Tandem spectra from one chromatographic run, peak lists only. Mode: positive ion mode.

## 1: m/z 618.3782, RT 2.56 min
|Product m/z|int|
|:-:|:-:|
|88.1134|375|
|531.2744|52|
|618.3766|999|

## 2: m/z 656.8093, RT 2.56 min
|Product m/z|int|
|:-:|:-:|
|525.1820|59|
|526.1844|48|
|527.1832|82|
|581.2397|272|
|582.2411|108|
|583.2474|382|
|637.3045|824|
|638.3022|65|
|639.3112|999|
|640.3186|102|
|654.3325|118|
|656.8086|312|

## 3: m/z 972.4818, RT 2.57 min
|Product m/z|int|
|:-:|:-:|
|581.2430|144|
|637.3039|999|
|654.3312|308|
|972.4796|264|

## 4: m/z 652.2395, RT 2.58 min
|Product m/z|int|
|:-:|:-:|
|184.0730|100|
|579.2103|66|
|635.2884|999|
|643.3177|55|

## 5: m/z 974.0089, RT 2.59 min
|Product m/z|int|
|:-:|:-:|
|581.2396|123|
|582.2449|137|
|583.2487|48|
|637.3029|815|
|638.3075|999|
|639.3104|533|
|640.3135|108|
|654.3283|224|
|655.3347|266|
|656.3359|136|

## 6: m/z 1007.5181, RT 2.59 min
|Product m/z|int|
|:-:|:-:|
|88.1128|42|
|369.2975|77|
|370.3041|68|
|581.2444|121|
|637.3049|999|
|654.3365|207|
|659.2920|55|
|724.4128|679|
|947.5041|127|
|1007.5231|296|

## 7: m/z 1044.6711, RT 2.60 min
|Product m/z|int|
|:-:|:-:|
|195.1215|221|
|391.3426|490|
|408.3674|999|
|581.2413|60|
|637.3018|645|
|654.3325|269|
|1044.6641|208|

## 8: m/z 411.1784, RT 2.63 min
|Product m/z|int|
|:-:|:-:|
|59.0625|94|
|105.0677|72|
|133.0651|999|
|155.0848|109|
|196.1152|270|
|197.1196|49|
|198.1340|99|
|243.0975|137|
|309.2115|289|
|310.1768|93|
|310.2134|598|
|310.2372|93|
|394.3532|522|

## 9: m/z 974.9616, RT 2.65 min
|Product m/z|int|
|:-:|:-:|
|581.2422|147|
|637.3051|999|
|638.3078|93|
|639.3134|72|
|654.3322|182|
|659.2872|726|
|966.4527|46|
|974.9605|850|

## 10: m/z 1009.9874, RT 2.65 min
|Product m/z|int|
|:-:|:-:|
|88.1151|46|
|637.3071|196|
|638.3119|130|
|639.3169|186|
|659.2897|999|
|724.4124|864|
|725.3965|56|
|980.0466|182|
|1009.9852|467|

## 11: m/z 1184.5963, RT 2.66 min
|Product m/z|int|
|:-:|:-:|
|397.2009|50|
|531.2738|999|
|548.2994|89|
|637.3062|146|
|654.3317|56|
|1184.5991|513|

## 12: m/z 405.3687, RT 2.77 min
|Product m/z|int|
|:-:|:-:|
|59.0631|72|
|95.0870|11|
|99.0885|7|
|102.1289|29|
|103.0836|9|
|149.0240|15|
|149.1304|9|
|161.1244|9|
|180.0830|10|
|195.1331|13|
|222.1241|21|
|237.1680|23|
|241.0291|13|
|279.1827|12|
|280.1449|15|
|280.1673|12|
|293.2470|12|
|305.2002|10|
|318.1878|10|
|319.2812|21|
|322.1558|13|
|322.1920|12|
|322.2188|42|
|345.2422|47|
|387.3248|24|
|388.1890|27|
|388.3056|40|
|405.3661|999|

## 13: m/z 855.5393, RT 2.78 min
|Product m/z|int|
|:-:|:-:|
|325.2708|979|
|553.2540|999|
|855.5369|908|

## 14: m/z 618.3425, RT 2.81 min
|Product m/z|int|
|:-:|:-:|
|88.1134|999|
|531.2739|84|

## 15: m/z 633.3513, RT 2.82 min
|Product m/z|int|
|:-:|:-:|
|59.0633|272|
|100.1118|48|
|101.1135|52|
|102.1287|999|
|103.0882|247|
|103.1322|192|
|353.1985|170|
|411.1721|47|
|498.1476|81|
|531.2695|57|
|532.3000|65|
|533.2640|83|
|534.2854|173|
|571.1534|53|
|571.1688|46|
|573.2709|48|
|573.3317|46|
|598.4625|43|
|615.1558|55|
|615.4106|44|
|616.1743|107|

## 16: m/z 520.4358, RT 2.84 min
|Product m/z|int|
|:-:|:-:|
|223.1681|98|
|239.1631|71|
|240.1668|47|
|251.2010|62|
|279.2321|211|
|467.3877|225|
|485.3980|229|
|503.4077|999|

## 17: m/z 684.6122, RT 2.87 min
|Product m/z|int|
|:-:|:-:|
|88.1132|224|
|281.2505|14|
|355.0818|16|
|429.0881|18|
|533.3574|11|
|546.2740|11|
|554.2531|12|
|564.3487|20|
|569.4033|31|
|575.5028|41|
|599.4205|12|
|599.4553|9|
|599.4784|9|
|616.1848|15|
|621.4333|33|
|621.4576|54|
|624.3723|9|
|643.2925|15|
|648.3894|22|
|649.5165|16|
|667.4037|47|
|667.4366|9|
|684.6118|999|

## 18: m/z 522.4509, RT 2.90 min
|Product m/z|int|
|:-:|:-:|
|184.0726|47|
|451.3915|51|
|469.4053|519|
|487.4149|450|
|504.4126|48|
|505.4244|999|
|522.4470|842|

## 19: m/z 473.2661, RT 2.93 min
|Product m/z|int|
|:-:|:-:|
|59.0626|230|
|88.1140|465|
|413.2728|66|
|414.2647|19|
|420.3950|90|
|437.3110|20|
|438.4029|20|
|473.2640|999|

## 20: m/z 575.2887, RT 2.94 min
|Product m/z|int|
|:-:|:-:|
|279.1155|63|
|321.0300|82|
|335.1782|134|
|377.0897|172|
|433.1533|999|
|515.3473|44|
|557.4581|300|

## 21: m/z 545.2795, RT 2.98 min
|Product m/z|int|
|:-:|:-:|
|183.0410|136|
|229.0017|327|
|379.1050|118|
|435.1686|999|
|545.2780|496|

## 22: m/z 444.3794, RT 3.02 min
|Product m/z|int|
|:-:|:-:|
|59.0616|384|
|69.0715|24|
|71.0870|39|
|88.1122|48|
|89.0665|27|
|121.0981|26|
|165.0902|22|
|185.1500|16|
|195.1430|16|
|277.2139|48|
|283.2636|29|
|310.2160|21|
|315.1799|46|
|317.2721|31|
|324.2250|37|
|345.3464|65|
|363.3609|66|
|381.3723|180|
|399.2598|58|
|399.2697|35|
|409.3562|171|
|409.3804|53|
|426.3902|90|
|427.3065|317|
|427.3651|36|
|427.3803|70|
|427.3992|24|
|444.3817|999|

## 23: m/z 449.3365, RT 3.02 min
|Product m/z|int|
|:-:|:-:|
|59.0621|316|
|102.1300|15|
|341.2981|27|
|366.2030|43|
|389.2274|29|
|404.2544|22|
|413.3403|23|
|414.3325|113|
|431.3606|23|
|432.3388|39|
|449.3429|999|

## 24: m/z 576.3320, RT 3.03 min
|Product m/z|int|
|:-:|:-:|
|119.0855|276|
|133.0643|70|
|263.1273|143|
|397.2012|116|
|411.1770|78|
|531.2717|999|
|576.3301|737|

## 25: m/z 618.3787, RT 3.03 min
|Product m/z|int|
|:-:|:-:|
|88.1134|387|
|531.2733|54|
|573.3106|18|
|618.3782|999|

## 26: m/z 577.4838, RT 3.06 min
|Product m/z|int|
|:-:|:-:|
|119.0853|61|
|279.2268|23|
|391.3556|28|
|405.3702|30|
|447.3449|22|
|463.3734|28|
|477.3927|37|
|513.4581|22|
|517.3490|32|
|523.4465|32|
|531.2714|20|
|532.2769|277|
|541.4601|69|
|559.4706|511|
|577.4761|999|

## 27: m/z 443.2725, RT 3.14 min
|Product m/z|int|
|:-:|:-:|
|309.2119|281|
|323.2258|999|
|383.2502|203|

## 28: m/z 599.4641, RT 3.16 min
|Product m/z|int|
|:-:|:-:|
|219.1737|240|
|220.1774|282|
|221.1812|110|
|546.4993|14|
|581.4515|12|
|582.3765|48|
|599.4609|999|

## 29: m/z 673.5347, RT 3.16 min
|Product m/z|int|
|:-:|:-:|
|329.2432|999|
|367.2816|181|
|389.2649|50|
|673.5329|704|

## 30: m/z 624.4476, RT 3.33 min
|Product m/z|int|
|:-:|:-:|
|165.0906|294|
|431.3870|999|
|561.4813|53|
|589.4918|78|
|607.4280|123|
|624.4453|953|

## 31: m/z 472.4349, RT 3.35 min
|Product m/z|int|
|:-:|:-:|
|74.1036|54|
|88.1114|49|
|100.1094|63|
|102.1286|999|
|413.2690|675|
|414.2657|584|
|419.3877|197|
|437.3954|109|
|454.1884|67|
|455.3984|67|
|472.4291|651|

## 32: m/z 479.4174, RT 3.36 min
|Product m/z|int|
|:-:|:-:|
|88.1129|999|
|89.1161|237|

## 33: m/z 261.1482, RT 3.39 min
|Product m/z|int|
|:-:|:-:|
|54.9852|76|
|98.9755|999|
|99.9757|147|
|99.9829|92|
|116.9900|74|
|140.0020|217|
|141.0057|237|
|159.0008|361|
|159.0376|202|
|160.0028|261|
|160.0445|203|
|201.0607|162|
|219.0808|136|
|219.1309|68|
|261.1517|433|

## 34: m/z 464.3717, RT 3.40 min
|Product m/z|int|
|:-:|:-:|
|74.0980|584|
|88.1120|35|
|207.0302|26|
|423.1760|29|
|429.0773|45|
|429.3653|56|
|431.0838|30|
|446.3680|37|
|447.0940|58|
|464.3704|999|

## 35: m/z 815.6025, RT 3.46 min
|Product m/z|int|
|:-:|:-:|
|413.2663|999|
|425.3256|203|

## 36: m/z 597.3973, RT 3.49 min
|Product m/z|int|
|:-:|:-:|
|219.1737|561|
|263.2368|54|
|279.2313|41|
|281.2496|97|
|299.2574|56|
|319.2215|75|
|526.4724|97|
|544.4773|365|
|561.4872|70|
|562.4920|999|
|580.4991|378|

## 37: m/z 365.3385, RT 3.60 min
|Product m/z|int|
|:-:|:-:|
|67.0557|210|
|83.0876|66|
|88.1133|46|
|109.1013|999|
|151.0999|80|
|239.2368|100|
|264.1328|132|
|281.1715|109|
|330.2273|118|

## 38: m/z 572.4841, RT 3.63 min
|Product m/z|int|
|:-:|:-:|
|88.1103|42|
|182.1636|96|
|281.2520|44|
|413.2447|42|
|414.2615|180|
|414.2779|58|
|417.4258|64|
|433.3259|54|
|434.3416|76|
|435.4232|54|
|445.4022|672|
|448.8161|44|
|452.3349|94|
|452.3492|44|
|463.4061|481|
|463.4236|182|
|491.4719|46|
|501.4670|58|
|512.3751|98|
|519.4052|79|
|519.4676|203|
|537.4316|325|
|555.3145|65|
|555.4522|999|

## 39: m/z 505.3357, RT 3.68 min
|Product m/z|int|
|:-:|:-:|
|59.0631|163|
|88.1134|7|
|115.0869|31|
|133.0657|15|
|149.0226|10|
|150.0227|7|
|187.1473|7|
|188.1490|7|
|337.2182|8|
|392.2845|19|
|422.2284|18|
|423.3307|10|
|429.3703|16|
|447.3792|18|
|469.3970|9|
|470.3618|15|
|487.4140|15|
|488.2840|17|
|505.3386|999|

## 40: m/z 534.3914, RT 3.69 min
|Product m/z|int|
|:-:|:-:|
|88.1129|346|
|143.1173|35|
|144.1145|27|
|362.1465|20|
|397.0302|38|
|397.0521|21|
|411.0988|28|
|418.2508|21|
|427.0893|39|
|439.1287|88|
|447.3817|25|
|474.3192|18|
|499.2151|34|
|516.4534|17|
|517.2280|91|
|517.4218|24|
|534.3898|999|

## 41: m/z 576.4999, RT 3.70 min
|Product m/z|int|
|:-:|:-:|
|279.2315|350|
|523.4522|60|
|541.4615|131|
|559.4679|999|
|576.4951|827|

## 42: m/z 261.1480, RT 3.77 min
|Product m/z|int|
|:-:|:-:|
|84.0886|45|
|88.1157|82|
|96.9598|96|
|98.9765|999|
|99.9800|269|
|100.0175|49|
|102.1289|74|
|132.0583|56|
|140.0018|480|
|140.9905|48|
|141.0068|223|
|158.9956|185|
|159.0311|247|
|159.9998|113|
|160.0125|149|
|160.0371|304|
|200.0580|52|
|201.0249|87|
|201.0609|81|
|201.0679|173|
|201.1139|52|
|202.0457|52|
|220.0535|73|

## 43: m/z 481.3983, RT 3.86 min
|Product m/z|int|
|:-:|:-:|
|59.0655|31|
|88.1140|724|
|89.1169|350|
|90.1210|140|
|256.9969|43|
|327.2899|168|
|330.2812|73|
|394.2317|80|
|413.2784|198|
|420.9662|55|
|464.4619|115|
|481.3992|999|

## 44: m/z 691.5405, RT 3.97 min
|Product m/z|int|
|:-:|:-:|
|184.0725|398|
|301.1377|35|
|413.2602|51|
|437.3193|107|
|506.1873|20|
|593.4965|19|
|618.3134|31|
|628.4257|25|
|655.4201|16|
|673.5241|53|
|691.5389|999|

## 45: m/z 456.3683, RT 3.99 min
|Product m/z|int|
|:-:|:-:|
|88.1124|80|
|123.1152|72|
|149.1331|46|
|191.1738|45|
|207.2111|55|
|279.2270|54|
|281.2482|77|
|315.3029|220|
|317.3237|48|
|333.3141|290|
|351.3267|474|
|361.3091|237|
|379.3196|63|
|389.3357|53|
|395.3558|183|
|396.3019|49|
|414.2720|55|
|415.2712|384|
|421.3390|89|
|439.3404|999|

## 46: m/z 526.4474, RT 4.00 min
|Product m/z|int|
|:-:|:-:|
|88.1133|363|
|133.0870|25|
|177.1285|29|
|295.1693|16|
|327.2004|71|
|341.1848|57|
|413.2757|57|
|439.2683|15|
|473.4295|110|
|491.4407|77|
|508.4441|28|
|509.1682|21|
|509.4099|28|
|509.4455|51|
|526.4414|999|

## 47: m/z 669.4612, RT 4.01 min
|Product m/z|int|
|:-:|:-:|
|219.1742|999|
|596.3650|331|
|669.4584|668|

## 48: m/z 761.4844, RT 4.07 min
|Product m/z|int|
|:-:|:-:|
|179.1064|44|
|219.1742|855|
|688.3954|39|
|744.4584|112|
|761.4835|999|

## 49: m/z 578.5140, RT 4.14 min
|Product m/z|int|
|:-:|:-:|
|525.4661|87|
|543.4761|284|
|561.4849|999|
|578.5101|565|

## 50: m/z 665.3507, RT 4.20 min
|Product m/z|int|
|:-:|:-:|
|119.0859|139|
|131.0879|12|
|133.0643|111|
|195.1176|13|
|222.1431|14|
|235.1473|59|
|237.1632|220|
|279.1234|72|
|291.1137|18|
|307.1140|38|
|369.2210|15|
|411.1784|105|
|413.2017|38|
|413.2701|21|
|429.1902|81|
|441.1831|60|
|531.2769|51|
|545.2527|88|
|580.4711|28|
|603.1922|29|
|603.4395|62|
|605.3993|10|
|605.4344|45|
|620.3005|15|
|627.4301|15|
|630.5312|13|
|648.5000|19|
|665.3469|999|

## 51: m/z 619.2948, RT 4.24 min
|Product m/z|int|
|:-:|:-:|
|117.0092|23|
|361.1531|12|
|417.2245|12|
|533.2146|12|
|533.2344|7|
|563.2288|34|
|589.2842|133|
|601.4900|6|
|619.2947|999|

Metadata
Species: Homo sapiens
Clinical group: healthy control
Treatment: peak exercise
Method: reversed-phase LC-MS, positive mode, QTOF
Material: plasma
Data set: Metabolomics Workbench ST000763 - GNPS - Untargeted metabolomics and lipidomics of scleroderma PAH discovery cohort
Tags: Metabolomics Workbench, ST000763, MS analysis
